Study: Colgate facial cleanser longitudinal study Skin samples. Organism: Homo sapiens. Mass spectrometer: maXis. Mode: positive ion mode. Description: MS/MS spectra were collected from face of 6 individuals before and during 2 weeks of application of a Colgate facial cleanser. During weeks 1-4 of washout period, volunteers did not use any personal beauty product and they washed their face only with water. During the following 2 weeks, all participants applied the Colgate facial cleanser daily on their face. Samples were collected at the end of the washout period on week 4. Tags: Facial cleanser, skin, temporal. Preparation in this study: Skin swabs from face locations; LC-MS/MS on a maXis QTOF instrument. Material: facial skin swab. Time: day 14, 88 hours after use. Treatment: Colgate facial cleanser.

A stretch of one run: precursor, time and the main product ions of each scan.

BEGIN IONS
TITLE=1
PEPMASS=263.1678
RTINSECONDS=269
93.066 23
175.117 31
217.126 100
217.229 5
218.131 16
218.867 4
227.124 14
247.087 25
END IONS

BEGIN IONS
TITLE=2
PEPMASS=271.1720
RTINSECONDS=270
97.103 9
107.084 9
117.051 6
121.104 8
137.130 5
147.118 7
189.160 7
198.084 10
211.213 10
229.201 6
229.218 12
240.232 6
247.217 9
253.170 7
253.234 12
254.180 6
255.154 13
271.169 100
END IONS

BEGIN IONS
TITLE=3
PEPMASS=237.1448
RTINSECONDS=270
95.081 8
135.116 7
139.115 15
219.211 10
230.032 9
237.143 100
END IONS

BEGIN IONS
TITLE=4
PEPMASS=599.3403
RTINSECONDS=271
161.114 14
162.060 18
163.116 17
175.154 15
177.112 28
181.086 20
243.140 15
249.112 17
271.112 17
311.158 100
312.167 16
313.141 19
319.199 14
353.108 14
369.164 16
371.223 15
539.403 14
582.373 14
END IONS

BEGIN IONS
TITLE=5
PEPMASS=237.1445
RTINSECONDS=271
137.131 12
173.099 6
195.171 10
237.146 100
END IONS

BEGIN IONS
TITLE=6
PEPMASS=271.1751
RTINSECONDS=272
109.069 26
117.050 33
135.118 14
139.113 15
167.112 15
171.138 20
176.104 13
176.140 10
196.122 11
222.103 19
225.077 14
230.213 12
238.246 13
247.222 19
254.205 17
269.229 26
269.254 15
271.176 100
END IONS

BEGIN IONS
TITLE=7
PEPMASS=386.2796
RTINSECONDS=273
95.078 9
136.087 10
165.098 8
182.096 30
186.141 10
204.147 15
240.231 16
262.060 12
275.183 8
318.218 8
338.181 14
340.268 9
341.269 9
342.299 8
345.206 13
361.145 11
370.209 9
386.283 100
END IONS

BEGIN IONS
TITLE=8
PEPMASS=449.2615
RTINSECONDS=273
121.039 11
123.077 10
123.116 12
139.048 11
143.071 13
165.131 13
200.194 14
253.036 13
293.114 18
299.138 12
313.096 11
334.203 11
352.248 10
357.977 10
370.144 14
431.048 13
447.239 14
449.259 100
END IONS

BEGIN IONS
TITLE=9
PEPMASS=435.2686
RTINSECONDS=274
89.051 15
103.032 20
189.085 14
201.160 15
209.081 15
227.184 19
229.148 23
241.087 12
243.177 14
245.137 21
298.162 26
334.193 16
351.219 13
373.290 20
410.190 13
417.090 13
433.271 24
435.270 100
END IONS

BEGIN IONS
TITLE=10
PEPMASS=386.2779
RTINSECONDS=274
85.099 28
97.102 37
117.089 35
137.129 46
170.151 24
175.972 24
182.097 29
205.161 34
209.109 25
211.132 24
216.171 32
259.066 25
284.258 46
324.178 25
368.282 24
370.223 26
384.188 31
386.278 100
END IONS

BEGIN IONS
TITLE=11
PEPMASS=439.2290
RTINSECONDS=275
107.082 9
135.116 9
157.115 9
159.118 14
167.142 11
185.102 8
199.145 11
211.091 11
223.135 9
268.154 9
275.122 9
293.182 9
315.190 8
334.277 13
339.166 9
378.229 11
437.288 14
439.226 100
END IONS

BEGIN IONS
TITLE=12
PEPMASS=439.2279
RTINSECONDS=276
101.066 7
125.132 15
159.128 11
193.080 10
199.068 10
211.092 12
215.085 13
233.160 10
275.118 11
339.093 9
366.108 9
367.239 9
380.709 9
396.262 10
419.274 9
423.218 8
437.252 11
439.227 100
END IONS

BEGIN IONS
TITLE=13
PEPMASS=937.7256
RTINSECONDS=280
240.231 100
241.233 18
242.237 2
343.293 45
344.298 8
685.579 45
686.581 17
687.586 4
END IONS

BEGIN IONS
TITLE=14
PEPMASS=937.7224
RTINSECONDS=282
240.231 100
241.234 10
242.233 4
343.293 42
344.296 8
349.107 3
643.309 3
685.582 26
686.581 14
687.583 3
END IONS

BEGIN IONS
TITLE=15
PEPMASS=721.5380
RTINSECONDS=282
107.080 14
125.061 10
151.116 11
177.122 11
218.108 8
221.150 14
239.133 8
240.234 100
241.237 21
316.207 12
343.298 73
344.299 24
545.292 16
546.234 10
580.282 7
603.397 18
605.360 8
647.477 7
END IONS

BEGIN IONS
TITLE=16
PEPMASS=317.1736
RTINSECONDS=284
111.114 13
112.085 9
125.132 14
149.062 26
165.059 15
183.065 12
189.163 10
197.121 8
207.098 18
221.125 12
235.129 13
279.246 12
298.258 13
299.169 100
299.217 10
301.173 8
315.119 14
315.176 19
END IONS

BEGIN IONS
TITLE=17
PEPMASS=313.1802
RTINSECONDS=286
107.088 8
109.097 7
195.144 6
212.200 6
249.183 5
260.297 6
278.248 14
279.199 9
294.204 3
295.153 5
295.208 9
295.232 13
296.257 12
313.184 100
END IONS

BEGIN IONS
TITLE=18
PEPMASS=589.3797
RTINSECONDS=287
83.083 21
97.100 33
99.112 12
111.113 17
127.152 12
165.055 12
179.073 41
193.093 43
194.090 15
207.100 32
208.106 21
211.097 17
221.118 54
236.138 13
277.184 100
278.194 16
295.187 21
587.336 13
END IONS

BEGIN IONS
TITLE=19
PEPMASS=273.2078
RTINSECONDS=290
94.077 32
117.027 22
117.052 100
118.058 23
163.145 16
194.194 22
213.164 21
238.253 12
251.057 16
257.184 26
END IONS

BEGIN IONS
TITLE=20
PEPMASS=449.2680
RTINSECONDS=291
106.078 17
127.115 24
139.052 14
139.112 30
149.027 24
194.134 18
195.117 16
213.119 18
253.138 28
255.217 16
267.173 17
276.199 15
329.174 17
359.135 19
431.229 23
431.249 23
432.273 19
449.261 100
END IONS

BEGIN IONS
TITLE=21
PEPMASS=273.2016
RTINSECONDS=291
107.087 13
117.054 100
126.097 12
183.169 5
257.181 12
END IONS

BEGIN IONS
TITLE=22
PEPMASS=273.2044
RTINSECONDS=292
117.057 81
179.130 4
211.195 9
230.079 15
233.146 15
240.217 8
241.264 13
254.208 17
271.298 18
273.208 100
END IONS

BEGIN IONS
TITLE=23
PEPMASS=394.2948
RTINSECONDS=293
91.050 47
104.076 100
149.024 44
163.077 54
173.104 30
173.140 66
174.137 40
181.005 30
230.108 37
273.224 67
301.225 90
308.872 35
333.216 37
345.136 34
375.243 74
377.216 34
377.267 33
392.166 32
END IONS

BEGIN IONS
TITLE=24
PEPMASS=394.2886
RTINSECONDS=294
86.063 8
104.068 7
105.075 6
161.133 16
171.074 5
171.139 15
172.137 10
207.119 4
209.151 5
223.126 8
253.180 5
273.221 5
290.243 5
325.178 5
331.978 6
364.204 6
375.250 7
394.290 100
END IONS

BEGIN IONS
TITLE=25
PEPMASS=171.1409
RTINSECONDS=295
116.107 100
125.086 16
149.942 48
END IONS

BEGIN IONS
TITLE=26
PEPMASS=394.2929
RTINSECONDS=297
104.068 10
137.135 4
159.079 3
165.102 4
167.094 3
171.137 9
175.140 6
183.103 4
231.175 4
236.207 4
253.130 3
301.217 7
302.222 7
305.195 5
319.244 3
375.263 13
376.257 4
394.297 100
END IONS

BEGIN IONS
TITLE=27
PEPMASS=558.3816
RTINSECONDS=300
89.063 5
133.087 3
171.134 100
172.138 9
207.001 4
237.152 4
285.137 3
317.195 3
332.989 3
341.127 4
357.252 3
380.322 3
497.318 3
515.193 3
541.355 33
542.304 4
542.351 7
558.376 58
END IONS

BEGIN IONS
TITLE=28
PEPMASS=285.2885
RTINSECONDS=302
111.112 6
119.089 4
149.136 8
155.103 5
164.106 6
186.129 7
201.037 5
202.054 10
207.124 5
223.195 5
240.070 4
240.225 100
241.236 11
243.147 2
243.218 5
261.246 5
267.140 4
267.210 4
END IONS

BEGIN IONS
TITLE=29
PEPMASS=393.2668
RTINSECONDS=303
97.098 14
109.094 6
116.959 9
161.109 7
171.137 68
189.166 6
199.153 6
231.144 9
241.167 8
273.223 14
301.218 100
302.218 19
316.224 7
321.232 6
375.256 70
376.261 29
377.268 8
391.267 8
END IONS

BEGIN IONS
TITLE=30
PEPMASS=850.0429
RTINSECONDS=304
171.139 10
182.971 3
232.914 3
299.166 53
299.942 4
300.168 9
301.165 3
359.953 6
431.963 3
451.962 5
477.954 3
543.960 4
563.968 7
675.982 14
693.976 5
808.007 100
809.020 12
810.009 3
END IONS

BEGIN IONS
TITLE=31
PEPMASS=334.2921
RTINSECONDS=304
93.072 37
137.051 49
174.122 52
189.125 31
190.171 50
193.124 53
207.215 66
238.244 44
240.213 55
251.226 81
251.248 45
252.261 48
265.155 35
269.179 51
280.256 100
281.191 37
316.278 42
317.238 48
END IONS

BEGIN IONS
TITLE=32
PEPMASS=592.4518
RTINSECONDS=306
99.080 4
101.060 3
111.116 9
133.079 4
179.058 3
197.191 4
209.149 4
240.154 4
250.248 10
278.235 4
280.263 50
281.264 9
298.277 11
299.161 13
299.273 6
316.281 100
317.285 21
333.144 4
END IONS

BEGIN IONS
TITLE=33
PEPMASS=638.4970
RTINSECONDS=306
101.061 10
203.112 9
280.262 34
281.257 15
283.223 10
298.255 11
301.193 11
313.183 12
316.278 100
317.261 11
345.187 11
363.267 9
365.284 8
378.137 10
561.310 10
617.472 11
635.314 13
636.323 14
END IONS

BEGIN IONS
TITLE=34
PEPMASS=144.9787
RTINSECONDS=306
103.955 48
121.967 100
122.962 7
127.084 19
131.958 10
144.978 53
END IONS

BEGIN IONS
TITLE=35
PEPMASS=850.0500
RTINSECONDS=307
171.142 7
246.909 3
248.903 3
299.163 100
299.910 4
300.169 15
317.175 3
319.924 3
543.961 4
563.932 3
563.962 3
575.310 3
635.944 4
675.975 7
695.982 3
807.991 53
808.957 7
808.990 8
END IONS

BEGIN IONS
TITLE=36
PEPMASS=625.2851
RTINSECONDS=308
174.140 8
286.929 8
311.943 10
445.316 88
446.320 12
455.981 11
499.327 10
527.316 78
528.324 21
529.330 10
545.333 14
546.329 10
605.355 9
622.033 60
622.379 9
623.027 14
623.320 8
625.286 100
END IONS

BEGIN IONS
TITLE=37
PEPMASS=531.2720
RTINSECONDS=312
91.052 4
111.042 3
119.084 100
120.087 10
133.064 11
217.122 2
243.100 3
263.125 16
307.117 2
397.195 5
398.202 2
411.176 4
531.271 24
END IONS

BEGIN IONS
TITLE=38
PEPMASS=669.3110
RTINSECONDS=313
126.054 19
221.109 19
229.142 22
255.202 35
264.244 26
294.281 19
312.229 23
330.293 70
351.144 22
393.310 55
394.306 21
489.340 74
490.297 27
490.353 20
571.338 99
572.321 44
589.347 24
669.305 100
END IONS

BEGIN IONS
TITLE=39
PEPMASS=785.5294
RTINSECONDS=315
268.264 100
269.266 16
371.325 74
372.327 15
373.329 5
END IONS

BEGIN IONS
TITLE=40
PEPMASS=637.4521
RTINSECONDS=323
95.083 4
179.109 4
231.134 4
248.915 4
258.153 4
273.220 14
275.155 5
301.219 100
302.221 24
319.228 100
320.233 30
321.146 7
321.225 5
322.229 4
343.163 4
345.212 5
378.211 4
538.289 4
END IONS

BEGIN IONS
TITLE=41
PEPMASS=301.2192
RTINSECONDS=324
86.060 11
96.086 16
109.098 41
125.134 18
149.130 9
175.122 7
176.882 20
187.152 27
241.215 17
282.272 18
299.223 12
301.221 100
END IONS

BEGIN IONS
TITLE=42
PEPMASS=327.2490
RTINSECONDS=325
119.087 3
137.093 4
147.118 3
154.126 4
159.114 4
161.129 4
167.068 5
182.091 4
197.121 3
203.106 3
217.192 12
222.236 4
261.147 5
261.181 4
282.274 4
309.255 5
311.246 3
327.252 100
END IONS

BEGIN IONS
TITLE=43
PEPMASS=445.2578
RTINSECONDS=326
111.079 4
133.083 7
151.094 17
155.100 5
165.090 5
179.107 5
195.117 7
229.154 4
261.241 4
305.268 100
306.272 27
307.262 4
349.294 5
351.149 5
367.197 3
370.151 3
371.161 6
385.212 3
END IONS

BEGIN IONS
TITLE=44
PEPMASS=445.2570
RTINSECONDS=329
133.084 11
151.093 13
163.112 4
167.034 4
175.147 4
243.224 6
253.107 5
295.182 4
305.267 100
306.269 31
307.270 5
349.282 5
349.308 4
351.154 8
386.196 4
399.241 5
420.126 4
429.298 4
END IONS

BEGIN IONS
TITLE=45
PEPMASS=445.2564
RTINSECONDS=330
95.086 3
133.088 3
151.096 14
155.175 3
163.121 3
231.059 3
263.205 3
304.118 3
305.274 100
306.272 14
307.259 3
315.260 3
349.293 7
350.297 4
362.167 3
365.330 3
366.310 3
385.221 3
END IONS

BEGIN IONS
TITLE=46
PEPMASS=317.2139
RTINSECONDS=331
91.053 2
107.084 4
121.103 3
147.115 3
189.165 5
253.165 3
271.174 100
272.177 15
273.170 3
317.216 51
END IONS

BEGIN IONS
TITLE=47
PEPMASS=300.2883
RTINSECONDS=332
89.093 2
95.086 3
100.079 3
104.070 11
117.056 29
141.128 5
235.210 2
241.234 3
270.175 2
282.279 3
283.283 3
300.291 100
END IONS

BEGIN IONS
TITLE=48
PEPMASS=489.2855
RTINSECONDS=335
89.060 10
133.086 13
175.153 8
177.116 8
195.128 7
207.089 5
239.151 20
349.299 39
350.273 10
350.313 6
393.329 100
394.280 10
394.337 18
410.318 24
410.359 72
411.214 5
411.323 7
411.363 18
END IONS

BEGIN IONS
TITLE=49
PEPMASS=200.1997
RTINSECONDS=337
102.089 4
163.165 1
170.091 4
181.082 4
181.160 8
200.203 100
END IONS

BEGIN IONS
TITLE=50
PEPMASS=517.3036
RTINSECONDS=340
133.085 13
135.009 4
143.112 4
177.115 4
179.138 6
184.074 4
199.163 5
199.204 7
243.242 4
283.173 21
287.254 4
319.129 4
363.157 4
437.346 100
438.350 30
439.351 8
459.289 9
517.296 73
END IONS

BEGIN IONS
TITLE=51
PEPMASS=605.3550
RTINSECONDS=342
89.058 23
133.082 20
135.014 17
180.102 26
199.177 16
221.009 20
221.126 16
227.202 24
275.133 17
295.045 25
301.308 19
337.160 21
463.253 20
503.292 17
525.397 100
526.405 52
547.336 61
602.387 30
END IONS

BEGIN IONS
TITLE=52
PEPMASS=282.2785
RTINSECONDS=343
108.093 6
109.105 6
147.108 8
149.138 10
158.025 7
187.118 8
223.204 4
243.207 9
247.240 8
253.290 10
262.242 4
263.203 6
264.269 11
265.145 6
265.246 5
267.194 3
282.281 100
END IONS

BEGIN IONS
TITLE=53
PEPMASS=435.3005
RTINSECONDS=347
96.054 13
123.114 9
167.068 8
168.081 13
171.102 18
177.128 8
180.084 9
187.147 16
222.128 14
227.086 7
243.105 12
254.929 8
346.264 11
376.332 8
391.314 9
418.281 22
419.277 13
435.296 100
END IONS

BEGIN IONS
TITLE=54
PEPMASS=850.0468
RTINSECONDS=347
228.912 4
236.961 4
246.921 5
299.931 4
319.936 3
359.951 3
431.947 5
543.963 7
583.981 3
655.975 4
675.986 16
696.000 6
709.412 3
713.407 3
808.003 100
809.010 14
810.012 3
850.057 39
END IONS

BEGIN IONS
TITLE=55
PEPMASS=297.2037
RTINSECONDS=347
165.121 31
181.122 24
181.156 32
192.180 18
202.165 24
207.138 23
207.170 23
211.116 26
225.179 20
231.860 19
251.189 18
252.200 24
253.221 23
263.164 20
277.184 20
277.217 54
279.118 26
297.206 100
END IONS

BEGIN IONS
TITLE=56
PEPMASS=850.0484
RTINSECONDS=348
177.108 4
256.995 3
304.926 4
319.934 4
359.944 3
385.288 12
411.929 6
451.962 9
465.247 5
543.955 5
563.966 6
655.988 4
675.981 18
676.990 5
807.999 100
809.009 14
809.994 5
850.049 21
END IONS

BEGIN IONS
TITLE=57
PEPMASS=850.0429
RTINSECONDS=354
227.926 4
230.923 4
236.959 4
245.935 7
249.896 3
322.973 3
339.959 4
359.940 3
451.946 4
523.950 5
543.955 4
563.952 4
635.970 4
655.982 3
675.985 7
808.003 100
809.005 15
850.050 42
END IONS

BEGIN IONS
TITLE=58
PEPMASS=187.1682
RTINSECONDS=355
83.040 1
89.058 25
95.080 5
101.057 6
103.073 8
104.077 4
117.087 11
121.083 4
131.095 4
139.104 4
181.962 6
187.166 100
END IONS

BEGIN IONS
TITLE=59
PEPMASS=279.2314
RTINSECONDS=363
95.099 36
97.087 36
107.070 29
107.091 43
109.109 33
137.116 33
147.095 27
150.018 27
167.122 57
177.110 38
181.104 33
193.133 30
223.161 30
233.194 32
259.232 27
263.201 52
263.254 29
279.235 100
END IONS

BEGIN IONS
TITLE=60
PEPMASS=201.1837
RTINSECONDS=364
83.045 6
95.090 9
101.059 16
109.102 7
111.124 9
149.131 6
159.124 5
165.168 9
176.977 6
181.160 11
182.161 5
183.174 7
199.170 7
201.187 100
END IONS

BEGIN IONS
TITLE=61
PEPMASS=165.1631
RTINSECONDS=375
93.068 12
95.047 8
95.086 13
97.098 10
109.103 20
119.075 3
134.976 13
165.166 100
END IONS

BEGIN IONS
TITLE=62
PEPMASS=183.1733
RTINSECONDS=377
81.069 35
83.086 28
85.100 55
86.104 5
95.085 100
96.086 6
97.100 6
99.078 4
99.113 4
100.119 4
109.100 77
110.103 14
123.115 21
124.122 9
141.952 5
159.965 5
165.163 25
183.175 55
END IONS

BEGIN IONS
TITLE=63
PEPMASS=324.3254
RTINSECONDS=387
95.085 1
324.328 100
END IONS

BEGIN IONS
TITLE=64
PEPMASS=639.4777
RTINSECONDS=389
93.060 9
97.101 7
165.059 9
277.238 9
323.260 8
325.234 39
325.259 49
326.208 7
326.256 8
337.166 7
337.220 100
337.250 57
338.230 35
338.271 15
339.219 7
377.262 7
559.350 8
637.404 7
END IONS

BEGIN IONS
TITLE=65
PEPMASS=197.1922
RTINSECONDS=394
81.066 16
81.075 13
83.083 32
95.080 75
96.082 6
97.099 33
105.066 12
108.099 18
109.099 84
123.118 42
171.002 10
179.116 4
179.179 78
197.191 100
END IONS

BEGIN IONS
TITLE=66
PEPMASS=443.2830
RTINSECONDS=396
89.060 13
107.068 13
139.111 8
151.089 46
179.175 11
187.019 16
197.190 8
203.099 9
209.183 18
227.205 16
228.195 9
303.280 40
347.313 100
348.316 16
361.329 10
364.333 18
383.244 32
384.226 8
END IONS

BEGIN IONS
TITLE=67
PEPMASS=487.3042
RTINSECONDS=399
89.059 3
133.087 5
151.097 8
195.123 4
347.315 100
348.319 18
349.321 3
391.342 11
392.349 4
408.373 5
427.273 2
END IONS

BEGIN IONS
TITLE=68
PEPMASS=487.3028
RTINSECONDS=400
89.059 3
133.085 9
151.096 10
177.108 2
195.122 16
347.315 100
348.318 21
349.317 4
391.341 62
392.344 13
408.368 14
409.370 3
END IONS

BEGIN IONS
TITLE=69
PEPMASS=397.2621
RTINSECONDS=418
89.058 3
107.071 100
108.074 7
187.029 24
317.310 12
318.311 3
397.267 5
END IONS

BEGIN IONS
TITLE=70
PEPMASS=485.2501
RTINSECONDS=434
89.055 1
111.115 1
133.083 1
177.109 1
195.120 9
196.126 1
211.240 1
225.217 1
231.128 1
243.222 1
299.290 1
300.287 1
405.299 1
405.353 19
406.357 4
467.328 1
483.279 1
485.247 100
END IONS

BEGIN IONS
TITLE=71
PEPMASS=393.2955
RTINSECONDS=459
97.100 2
103.036 2
141.019 2
168.039 1
175.048 2
177.004 1
189.004 2
193.069 1
223.162 2
313.296 3
329.179 2
347.190 3
349.199 2
352.276 2
367.219 2
370.200 2
391.282 3
393.294 100
END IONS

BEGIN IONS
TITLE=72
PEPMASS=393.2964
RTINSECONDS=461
99.040 1
111.110 1
149.025 2
157.102 1
166.994 1
173.102 1
181.053 2
291.113 1
329.167 1
331.250 1
347.184 3
351.285 2
352.300 1
391.187 1
391.212 1
391.274 1
391.339 1
393.294 100
END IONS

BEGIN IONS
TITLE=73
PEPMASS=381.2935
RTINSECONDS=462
133.101 3
134.071 2
145.037 5
193.129 4
194.027 1
196.138 4
256.167 5
273.270 6
291.262 8
321.127 4
339.187 4
357.179 2
361.761 4
379.206 5
379.286 7
381.289 100
END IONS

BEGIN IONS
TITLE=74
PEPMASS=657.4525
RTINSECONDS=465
101.062 2
119.038 3
127.110 2
131.112 5
135.074 2
177.033 3
183.103 3
189.168 3
209.127 3
211.059 2
298.301 3
311.256 3
329.158 3
349.259 3
357.265 3
366.200 4
655.423 4
657.450 100
END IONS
